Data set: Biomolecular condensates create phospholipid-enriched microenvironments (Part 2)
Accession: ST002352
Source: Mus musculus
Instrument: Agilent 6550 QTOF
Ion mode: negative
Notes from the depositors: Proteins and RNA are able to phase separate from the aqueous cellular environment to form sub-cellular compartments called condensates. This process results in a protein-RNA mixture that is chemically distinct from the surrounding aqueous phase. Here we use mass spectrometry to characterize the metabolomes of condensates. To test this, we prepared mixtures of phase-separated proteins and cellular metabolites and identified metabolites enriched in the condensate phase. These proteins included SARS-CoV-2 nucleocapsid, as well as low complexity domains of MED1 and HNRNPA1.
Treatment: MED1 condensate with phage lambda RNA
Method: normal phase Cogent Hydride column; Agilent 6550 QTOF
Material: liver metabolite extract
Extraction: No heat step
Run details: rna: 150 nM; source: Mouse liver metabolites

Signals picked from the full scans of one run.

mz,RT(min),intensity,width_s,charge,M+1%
88.040,10.15,3.0e5,8,-,-
215.068,10.17,5.3e5,8,1,10
343.021,10.19,1.3e5,7,-,-
635.112,10.19,1.1e5,8,-,-
344.005,10.20,4.3e5,7,1,12
307.079,10.24,3.2e5,6,1,13
176.942,10.24,6.0e4,5,-,-
389.051,10.25,3.1e5,10,-,-
351.050,10.25,2.6e5,12,1,17
369.061,10.25,1.7e5,12,1,19
636.098,10.25,1.2e5,8,1,26
333.040,10.25,9.0e4,12,-,-
391.010,10.27,3.7e5,10,1,21
391.052,10.27,9.8e4,7,-,-
433.012,10.27,5.5e4,5,-,-
621.130,10.30,5.7e4,10,-,-
605.145,10.44,6.4e5,6,1,36
313.054,10.44,4.1e5,6,1,25
145.061,10.44,6.2e4,7,-,-
954.193,10.55,1.5e5,7,1,39
615.119,10.57,1.2e5,11,-,-
662.101,10.57,6.0e4,8,-,-
323.029,10.59,6.8e4,10,-,-
112.986,10.60,9.7e4,15,-,-
391.009,10.63,3.0e5,13,1,23
416.705,10.63,6.6e4,7,-,-
262.069,10.63,6.1e4,10,-,-
602.346,10.63,5.6e4,6,-,-
406.721,10.65,1.7e5,7,2,39
582.378,10.65,1.5e5,8,1,30
115.921,10.65,9.2e4,13,-,-
172.958,10.65,5.8e4,11,-,-
814.447,10.65,5.6e4,8,-,-
130.945,10.65,5.5e4,11,-,-
405.713,10.68,5.8e4,7,-,-
554.347,10.78,6.1e4,8,-,-
392.705,10.80,8.8e4,10,2,40
1078.506,10.82,1.1e5,9,1,50
786.416,10.82,8.2e4,9,-,-
291.087,10.90,2.5e7,754,-,-
292.088,11.00,8.6e6,73,1,17
289.301,11.03,1.5e5,7,-,-
145.039,11.05,2.9e5,14,-,-
123.044,11.05,7.1e4,12,-,-
247.094,11.06,3.0e5,72,-,-
273.073,11.06,2.2e5,76,-,-
294.092,11.06,1.4e5,72,-,-
913.212,11.10,3.0e5,6,1,34
621.122,11.10,2.4e5,9,1,20
329.031,11.11,1.3e5,15,-,-
215.068,11.15,3.8e5,8,1,11
233.079,11.15,3.5e5,8,1,11
463.098,11.18,3.8e5,8,1,16
171.007,11.18,1.1e5,8,-,-
487.043,11.20,1.2e5,8,-,-
333.040,11.20,8.4e4,29,-,-
638.147,11.26,3.1e5,9,1,26
346.056,11.26,2.1e5,10,-,-
123.044,11.35,5.5e4,22,-,-
369.061,11.36,1.1e5,24,-,-
391.009,11.38,2.1e5,27,1,21
351.050,11.38,1.7e5,23,1,19
315.042,11.38,8.8e4,26,-,-
551.113,11.43,1.1e5,11,-,-
115.921,11.43,7.6e4,26,-,-
259.023,11.45,5.1e4,10,-,-
305.070,11.53,1.2e5,10,2,25
611.145,11.54,3.9e5,10,1,26
248.974,11.59,4.1e5,275,-,-
232.925,11.59,7.4e4,27,-,-
234.921,11.63,9.1e4,25,-,-
426.022,11.63,6.8e4,10,-,-
96.976,11.64,9.6e4,56,-,-
156.998,11.64,6.6e4,66,-,-
214.049,11.64,5.3e4,7,-,-
98.972,11.66,4.0e5,41,-,-
605.156,11.66,2.3e5,13,1,23
313.065,11.66,1.4e5,9,-,-
238.893,11.66,8.5e4,8,-,-
61.988,11.66,6.0e4,15,-,-
100.968,11.68,1.9e5,26,-,-
238.912,11.68,9.7e4,42,-,-
191.020,11.68,8.6e4,28,-,-
236.917,11.68,6.7e4,14,-,-
188.973,11.68,5.5e4,30,-,-
180.941,11.69,5.7e5,30,-,-
178.946,11.69,1.9e5,37,-,-
176.950,11.69,1.7e5,27,-,-
174.954,11.69,1.4e5,28,-,-
181.941,11.69,5.8e4,31,-,-
182.938,11.69,5.0e4,29,-,-
190.966,11.71,5.6e4,24,-,-
264.906,11.74,9.7e4,11,-,-
262.910,11.78,1.4e5,18,-,-
324.873,11.78,5.4e4,15,-,-
384.839,11.78,5.2e4,11,-,-
322.877,11.79,1.0e5,19,-,-
242.904,11.79,9.7e4,24,-,-
382.843,11.79,7.4e4,13,-,-
564.795,11.79,5.1e4,18,1,43
